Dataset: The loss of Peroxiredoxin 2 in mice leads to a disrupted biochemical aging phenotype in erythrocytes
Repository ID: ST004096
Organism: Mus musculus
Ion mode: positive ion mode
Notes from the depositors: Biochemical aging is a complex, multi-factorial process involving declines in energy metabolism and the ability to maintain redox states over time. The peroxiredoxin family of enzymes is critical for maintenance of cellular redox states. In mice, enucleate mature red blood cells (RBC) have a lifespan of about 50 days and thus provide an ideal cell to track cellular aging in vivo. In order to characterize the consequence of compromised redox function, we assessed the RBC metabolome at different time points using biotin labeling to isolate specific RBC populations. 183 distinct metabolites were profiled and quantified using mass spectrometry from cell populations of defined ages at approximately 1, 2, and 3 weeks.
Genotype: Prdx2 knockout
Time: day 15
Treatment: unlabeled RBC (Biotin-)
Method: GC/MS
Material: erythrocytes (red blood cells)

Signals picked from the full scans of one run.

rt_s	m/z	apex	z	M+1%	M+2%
201	66.1	9.0e5	-	-	-
201	131.1	5.6e5	-	-	-
201	114.1	4.9e5	-	-	-
201	130.9	4.0e5	-	-	-
202	58.1	8.9e6	-	-	-
202	101.1	7.1e6	-	-	-
202	86.1	3.2e6	1	7	-
202	72.1	2.6e6	-	-	-
202	100.2	1.1e6	-	-	-
202	56.1	8.0e5	-	-	-
203	143.1	8.7e5	-	-	-
203	158.1	2.9e6	-	-	-
203	115.1	7.7e5	-	-	-
203	142.2	6.9e5	-	-	-
203	57.1	4.5e5	-	-	-
204	73.0	3.1e7	-	-	-
204	70.1	2.1e7	1	7	-
204	144.1	1.5e7	1	10	3
204	159.1	9.4e6	1	13	4
204	75.0	8.6e6	1	7	-
204	116.1	5.8e6	1	11	4
204	102.1	4.6e6	1	13	6
204	74.1	4.2e6	-	-	-
204	69.1	3.3e6	-	-	-
204	59.1	2.0e6	-	-	-
204	68.1	1.3e6	-	-	-
204	157.2	6.2e5	-	-	-
204	131.1	5.8e5	-	-	-
204	55.1	5.7e5	-	-	-
204	61.1	5.0e5	1	11	13
204	64.6	5.0e5	-	-	-
204	60.1	4.4e5	-	-	-
204	54.1	3.4e5	-	-	-
204	146.7	3.1e5	-	-	-
206	130.1	5.8e6	1	10	3
206	158.1	7.6e5	-	-	-
206	59.1	6.1e5	-	-	-
209	174.1	2.4e7	1	19	8
209	100.1	1.9e7	1	11	4
209	73.0	1.7e7	1	8	-
209	59.1	5.9e6	1	8	4
209	86.1	3.7e6	1	11	6
209	130.0	2.4e6	-	-	-
209	99.0	1.5e6	-	-	-
209	189.2	1.2e6	1	22	-
209	117.0	9.6e5	-	-	-
209	131.1	9.5e5	-	-	-
209	172.4	8.5e5	-	-	-
209	114.1	6.5e5	-	-	-
209	58.1	6.1e5	-	-	-
209	116.0	5.1e5	-	-	-
209	79.8	5.0e5	-	-	-
209	85.1	3.6e5	-	-	-
209	98.1	3.4e5	-	-	-
209	171.5	3.2e5	-	-	-
209	173.1	1.6e6	-	-	-
209	72.1	1.3e6	-	-	-
210	56.1	1.5e7	1	5	-
210	71.1	6.7e6	-	-	-
210	113.1	4.6e6	-	-	-
210	70.1	2.2e6	-	-	-
210	54.1	7.4e5	-	-	-
210	112.2	7.2e5	-	-	-
210	55.1	6.7e5	-	-	-
211	163.0	2.1e6	1	18	14
211	178.2	3.3e5	1	22	8
212	171.1	5.8e6	1	20	-
212	170.1	4.8e5	-	-	-
212	78.1	6.4e5	-	-	-
212	64.2	4.9e5	-	-	-
212	169.5	3.2e5	-	-	-
212	157.2	3.1e6	-	-	-
212	72.0	2.7e6	-	-	-
212	142.1	2.0e6	-	-	-
212	114.0	1.6e6	-	-	-
212	156.2	1.4e6	-	-	-
212	55.1	1.2e6	-	-	-
212	84.1	1.2e6	-	-	-
212	173.2	8.5e5	1	18	7
212	116.1	5.9e5	-	-	-
212	130.1	5.7e5	-	-	-
212	115.1	5.6e5	-	-	-
213	73.0	9.2e7	1	8	3
213	144.1	8.3e7	1	12	4
213	158.1	2.6e7	1	13	4
213	59.1	1.0e7	1	9	3
213	102.1	5.1e6	1	8	4
213	142.8	5.0e6	-	-	-
213	100.1	4.6e6	-	-	-
213	70.1	4.5e6	-	-	-
213	58.1	2.4e6	-	-	-
213	86.1	2.2e6	-	-	-
213	98.1	2.1e6	1	13	-
213	57.1	1.8e6	-	-	-
213	71.1	1.7e6	-	-	-
213	128.0	1.3e6	-	-	-
213	101.1	1.3e6	-	-	-
213	141.2	8.6e5	-	-	-
213	64.6	8.3e5	-	-	-
213	69.2	7.1e5	-	-	-
213	87.1	5.5e5	-	-	-
213	85.2	4.3e5	-	-	-
213	140.3	3.7e5	-	-	-
213	129.2	3.7e5	-	-	-
213	54.1	3.5e5	-	-	-
213	68.1	3.1e5	-	-	-
218	75.0	9.1e5	-	-	-
219	72.1	4.9e6	-	-	-
219	87.1	3.6e6	1	6	-
219	58.1	3.2e6	-	-	-
219	71.3	7.0e5	-	-	-
219	55.1	3.8e5	-	-	-
219	73.0	7.0e6	1	11	-
219	130.1	6.2e6	1	14	5
219	158.2	1.3e6	1	13	-
219	59.1	6.6e5	1	10	7
219	116.1	4.2e5	-	-	-
219	129.1	3.1e5	-	-	-
221	281.1	9.4e6	1	27	17
221	249.1	7.5e5	1	26	-
221	133.1	5.7e5	-	-	-
221	265.1	1.4e6	1	22	18
221	207.1	1.3e6	1	22	15
221	191.1	7.5e5	-	-	-
221	280.1	6.7e5	-	-	-
221	193.1	5.6e5	-	-	-
221	192.1	4.7e5	-	-	-
221	278.9	3.0e5	-	-	-
221	251.0	3.0e5	-	-	-
222	221.1	4.3e6	1	26	12
222	220.4	5.9e5	-	-	-
222	263.2	5.7e5	-	-	-
222	205.2	3.2e5	-	-	-
232	86.1	1.0e6	1	12	-
232	56.1	5.3e5	-	-	-
232	69.0	4.1e5	-	-	-
232	183.0	3.2e5	-	-	-
232	58.1	4.8e6	1	8	1
232	72.1	1.4e6	-	-	-
232	115.1	1.4e6	1	9	-
232	57.2	4.0e5	-	-	-
232	100.1	3.6e5	-	-	-
237	75.0	7.4e5	-	-	-
244	72.1	1.2e6	-	-	-
244	73.0	1.5e7	1	9	7
244	147.1	1.0e7	-	-	-
244	151.1	2.1e6	1	19	8
244	148.1	2.1e6	-	-	-
244	174.1	2.1e6	1	15	12
244	77.0	2.0e6	1	8	3
244	262.2	1.6e6	1	28	22
244	100.0	1.3e6	1	14	7
244	266.1	9.3e5	-	-	-
244	131.0	8.0e5	-	-	-
244	149.1	7.8e5	-	-	-
244	173.3	5.8e5	-	-	-
244	158.1	3.9e5	-	-	-
244	59.1	3.6e5	-	-	-
244	145.0	3.3e5	-	-	-
244	267.1	3.1e5	1	18	12
244	117.0	3.0e5	-	-	-
244	221.2	7.2e5	1	21	17
244	145.5	5.1e5	-	-	-
244	133.1	4.4e5	1	9	-
244	168.1	4.4e5	-	-	-
244	175.1	3.3e5	-	-	-
244	150.1	3.1e5	-	-	-
252	86.2	9.7e5	1	7	2
253	146.7	3.1e5	-	-	-
260	174.1	1.9e6	1	12	4
260	100.1	3.2e5	-	-	-
260	130.1	1.9e6	-	-	-
261	189.3	5.0e5	-	-	-
261	73.0	2.8e7	1	9	11
261	147.1	2.5e7	1	15	8
261	117.0	1.9e7	1	10	5
261	191.2	3.5e6	-	-	-
261	190.2	2.8e6	-	-	-
261	66.0	2.2e6	-	-	-
261	133.0	1.6e6	1	15	9
261	59.1	1.4e6	1	8	24
261	219.1	1.0e6	1	16	10
261	192.2	9.7e5	-	-	-
261	58.1	6.4e5	-	-	-
261	87.1	5.0e5	-	-	-
261	193.2	4.7e5	1	22	5
261	101.0	4.6e5	-	-	-
261	71.0	4.2e5	-	-	-
261	66.8	3.9e5	-	-	-
261	144.2	3.9e5	-	-	-
261	52.1	3.2e5	-	-	-
261	132.1	3.2e5	-	-	-
261	72.1	2.2e6	-	-	-
261	88.1	1.0e6	-	-	-
261	131.1	9.6e5	-	-	-
261	55.1	6.4e5	-	-	-
261	115.1	5.1e5	-	-	-
261	188.2	4.3e5	-	-	-
261	67.0	4.2e5	-	-	-
261	102.0	3.1e5	-	-	-
265	221.2	6.2e5	-	-	-
267	73.0	4.0e6	1	10	-
267	103.1	6.1e5	1	15	15
268	192.2	4.8e5	-	-	-
268	225.1	3.5e5	1	9	16
269	160.1	3.1e5	1	17	-
276	217.1	5.3e5	1	19	10
276	147.1	3.2e6	1	16	9
276	146.1	3.5e5	-	-	-
277	72.1	5.3e5	-	-	-
281	142.3	3.9e5	-	-	-
281	143.2	2.0e6	-	-	-
281	75.1	1.3e6	-	-	-
281	70.1	5.4e5	-	-	-
281	188.2	4.6e5	-	-	-
281	144.1	4.2e5	-	-	-
281	74.1	3.6e5	-	-	-
281	203.3	3.6e5	1	20	-
283	86.1	5.1e7	1	6	-
283	77.0	6.6e6	1	13	4
283	198.1	6.4e6	1	13	6
283	85.1	5.3e6	-	-	-
283	56.1	3.4e6	-	-	-
283	72.1	3.2e6	-	-	-
283	57.1	2.5e6	-	-	-
283	70.1	2.1e6	-	-	-
283	127.1	1.8e6	1	8	4
283	120.0	1.5e6	1	13	3
283	130.1	1.0e6	-	-	-
283	170.0	9.7e5	1	9	8
283	71.1	9.0e5	-	-	-
283	69.1	8.6e5	-	-	-
283	84.2	8.6e5	-	-	-
283	59.1	6.5e5	-	-	-
283	197.2	6.4e5	-	-	-
283	255.2	5.8e5	1	19	9
283	55.1	5.2e5	-	-	-
283	63.0	3.5e5	-	-	-
283	113.2	3.3e5	-	-	-
284	73.0	2.4e7	1	8	6
284	58.1	4.2e6	-	-	-
284	76.0	7.9e5	-	-	-
284	143.1	3.5e5	-	-	-
284	54.1	3.5e5	-	-	-
285	147.1	2.2e6	1	14	-
285	114.9	4.2e5	-	-	-
285	116.1	9.8e6	1	11	3
285	190.2	4.8e5	-	-	-
285	146.2	3.9e5	-	-	-
286	170.2	4.4e5	1	14	-
291	81.5	4.8e5	-	-	-
291	80.8	3.6e5	-	-	-
291	75.0	1.0e6	-	-	-
291	55.1	9.2e5	-	-	-
291	82.1	9.2e5	-	-	-
291	67.1	8.2e5	-	-	-
291	83.1	4.1e5	-	-	-
291	59.1	3.4e5	-	-	-
293	143.1	2.0e6	1	13	5
293	188.1	3.5e5	-	-	-
293	70.1	3.0e5	-	-	-
295	102.1	7.1e6	1	13	4
295	147.1	3.3e6	1	16	6
295	204.1	6.3e5	-	-	-
295	176.1	5.5e5	1	16	11
295	101.1	5.1e5	-	-	-
295	146.3	4.5e5	-	-	-
295	73.1	6.0e6	1	9	14
295	72.2	9.9e5	-	-	-
295	59.1	4.9e5	-	-	-
295	66.1	3.6e5	-	-	-
300	130.0	3.9e5	-	-	-
301	73.0	2.6e6	-	-	-
301	130.2	6.3e5	-	-	-
301	75.1	4.7e5	-	-	-
301	188.2	4.6e5	1	17	12
301	174.1	4.3e5	1	6	11
302	267.1	8.2e5	1	31	20
302	355.1	8.1e5	1	25	-
302	72.2	4.2e5	-	-	-
305	158.2	1.2e6	1	17	-
305	116.2	4.5e5	1	17	5
306	147.1	1.1e6	-	-	-
307	191.2	5.4e5	-	-	-
319	147.1	1.1e6	-	-	-
319	91.1	3.0e6	-	-	-
319	92.1	2.1e6	1	8	2
319	148.1	1.2e6	1	20	2
319	77.0	4.7e5	-	-	-
319	105.1	3.2e5	1	16	-
319	78.0	3.0e5	-	-	-
319	89.8	3.0e5	-	-	-
319	65.0	3.3e5	-	-	-
322	188.2	3.1e5	1	20	-
323	241.1	5.3e5	1	9	7
325	147.1	1.7e6	1	15	9
325	261.2	5.8e5	1	17	19
325	171.1	4.1e5	1	22	-
325	146.2	4.1e5	-	-	-
325	73.0	5.6e6	1	10	9
325	221.1	1.9e6	1	22	14
325	248.1	6.4e5	1	24	10
325	225.1	5.0e5	1	26	21
325	336.1	4.6e5	1	29	14
327	126.1	1.1e6	1	12	-
327	56.1	3.9e5	-	-	-
327	71.1	4.8e5	-	-	-
327	84.1	4.5e5	1	10	-
327	70.1	3.3e5	-	-	-
327	72.2	3.3e5	-	-	-
327	99.2	3.3e5	-	-	-
334	73.0	3.3e6	-	-	-
334	221.1	2.0e6	1	27	-
334	225.1	1.1e6	1	21	13
334	72.2	5.4e5	-	-	-
334	248.1	4.9e5	1	21	9
334	74.1	4.4e5	-	-	-
338	173.9	3.3e5	-	-	-
338	146.2	3.1e5	-	-	-
338	72.2	6.1e5	-	-	-
338	192.1	6.1e5	1	17	9
338	151.1	5.7e5	-	-	-
338	77.0	5.5e5	-	-	-
338	103.1	4.7e5	1	15	9
338	73.0	4.5e6	1	10	9
338	147.1	2.6e6	1	14	10
338	174.2	4.4e5	-	-	-
342	100.1	6.4e5	1	10	-
348	211.1	3.4e5	-	-	-
349	174.2	7.0e5	1	20	4
360	147.1	1.2e6	1	12	-
360	189.2	5.0e5	1	17	-
368	170.2	4.7e5	-	-	-
371	282.0	5.7e5	-	-	-
371	295.7	3.1e6	-	-	-
371	204.4	8.4e5	-	-	-
371	311.7	7.1e5	-	-	-
371	145.9	5.6e5	-	-	-
371	253.1	4.7e5	-	-	-
371	279.9	3.0e5	-	-	-
371	299.0	2.0e8	1	27	14
371	73.0	7.6e7	1	8	6
371	314.1	2.6e7	1	28	13
371	298.0	1.9e7	-	-	-
371	133.0	1.7e7	1	16	29
371	283.1	1.4e7	1	23	14
371	211.0	1.1e7	1	16	7
371	207.1	1.1e7	1	23	20
371	193.0	8.4e6	1	18	21
371	147.1	8.0e6	1	18	11
371	191.0	7.6e6	-	-	-
371	225.1	5.6e6	1	20	28
371	296.2	4.7e6	-	-	-
371	131.1	3.7e6	-	-	-
371	313.2	3.5e6	-	-	-
371	205.1	2.8e6	-	-	-
371	59.1	2.6e6	1	10	-
371	92.1	2.5e6	1	13	2
371	189.1	2.5e6	-	-	-
371	192.1	2.4e6	-	-	-
371	115.1	2.4e6	-	-	-
371	295.3	2.4e6	-	-	-
371	77.0	2.3e6	-	-	-
371	181.0	1.9e6	1	16	-
371	119.0	1.9e6	-	-	-
371	137.0	1.8e6	1	10	10
371	206.2	1.7e6	-	-	-
371	103.0	1.5e6	-	-	-
371	221.1	1.5e6	-	-	-
371	117.1	1.4e6	-	-	-
371	121.0	1.4e6	1	15	26
371	294.7	1.4e6	-	-	-
371	269.1	1.3e6	1	18	15
371	151.1	1.3e6	1	12	21
371	312.1	1.3e6	-	-	-
371	210.1	1.3e6	-	-	-
371	71.1	1.2e6	-	-	-
371	177.0	1.1e6	-	-	-
371	105.1	1.0e6	-	-	-
371	179.0	9.8e5	-	-	-
371	293.8	9.5e5	-	-	-
371	190.1	9.1e5	-	-	-
371	61.1	8.1e5	1	11	22
371	165.0	7.6e5	-	-	-
371	163.1	7.4e5	1	21	-
371	146.2	7.3e5	-	-	-
371	58.1	7.1e5	-	-	-
371	116.2	7.1e5	-	-	-
371	57.1	7.0e5	-	-	-
371	292.9	6.5e5	-	-	-
371	223.2	6.5e5	-	-	-
371	267.1	6.4e5	-	-	-
371	183.0	6.4e5	1	19	14
371	104.1	6.0e5	-	-	-
371	70.1	5.9e5	-	-	-
371	145.1	5.9e5	-	-	-
371	222.1	5.9e5	-	-	-
371	167.0	5.8e5	1	17	-
371	118.2	5.7e5	-	-	-
371	78.1	5.6e5	-	-	-
